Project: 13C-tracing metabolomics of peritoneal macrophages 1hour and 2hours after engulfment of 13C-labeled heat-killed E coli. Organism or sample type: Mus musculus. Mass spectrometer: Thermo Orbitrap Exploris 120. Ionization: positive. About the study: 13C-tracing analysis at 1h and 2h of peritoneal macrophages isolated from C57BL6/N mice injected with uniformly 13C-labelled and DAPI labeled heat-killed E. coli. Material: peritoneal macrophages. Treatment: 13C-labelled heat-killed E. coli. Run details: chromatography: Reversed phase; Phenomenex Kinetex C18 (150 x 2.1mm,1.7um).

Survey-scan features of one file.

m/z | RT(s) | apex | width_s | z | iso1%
205.118 | 39 | 5.7e5 | 1 | - | -
144.605 | 39 | 5.4e5 | 1 | - | -
187.108 | 39 | 4.8e5 | 1 | - | -
349.054 | 39 | 4.4e5 | 1 | - | -
157.097 | 39 | 1.6e5 | 1 | - | -
371.036 | 39 | 1.5e5 | 1 | - | -
287.117 | 39 | 1.3e5 | 1 | - | -
147.594 | 39 | 1.1e6 | 1 | - | -
405.209 | 39 | 4.8e5 | 1 | 1 | 19
246.145 | 39 | 4.1e5 | 1 | - | -
307.083 | 39 | 3.7e5 | 1 | - | -
233.113 | 39 | 3.0e5 | 1 | - | -
413.746 | 39 | 2.9e5 | 1 | - | -
161.597 | 39 | 2.5e5 | 1 | - | -
161.128 | 39 | 2.4e5 | 1 | - | -
485.438 | 39 | 2.0e5 | 1 | - | -
177.039 | 39 | 1.9e5 | 1 | - | -
148.096 | 39 | 1.7e5 | 2 | - | -
327.059 | 39 | 1.7e5 | 1 | - | -
159.113 | 39 | 8.4e4 | 1 | - | -
251.069 | 39 | 7.3e4 | 1 | - | -
244.165 | 39 | 7.3e4 | 2 | - | -
343.158 | 39 | 6.2e4 | 1 | - | -
307.585 | 39 | 6.1e4 | 1 | - | -
230.629 | 39 | 5.5e4 | 2 | - | -
291.070 | 40 | 1.1e6 | 1 | 1 | 12
219.134 | 40 | 9.5e5 | 1 | 1 | 11
123.103 | 40 | 7.9e5 | 1 | - | -
269.088 | 40 | 7.7e5 | 1 | - | -
189.123 | 40 | 7.6e5 | 1 | 1 | 9
248.149 | 40 | 7.4e5 | 1 | - | -
175.108 | 40 | 7.3e5 | 1 | - | -
288.203 | 40 | 7.2e5 | 1 | 1 | 12
269.161 | 40 | 7.0e5 | 1 | 1 | 12
206.130 | 40 | 5.5e5 | 1 | - | -
246.181 | 40 | 5.4e5 | 1 | - | -
198.160 | 40 | 5.2e5 | 1 | - | -
153.041 | 40 | 4.6e5 | 1 | - | -
102.128 | 40 | 4.6e5 | 1 | - | -
352.055 | 40 | 3.9e5 | 1 | - | -
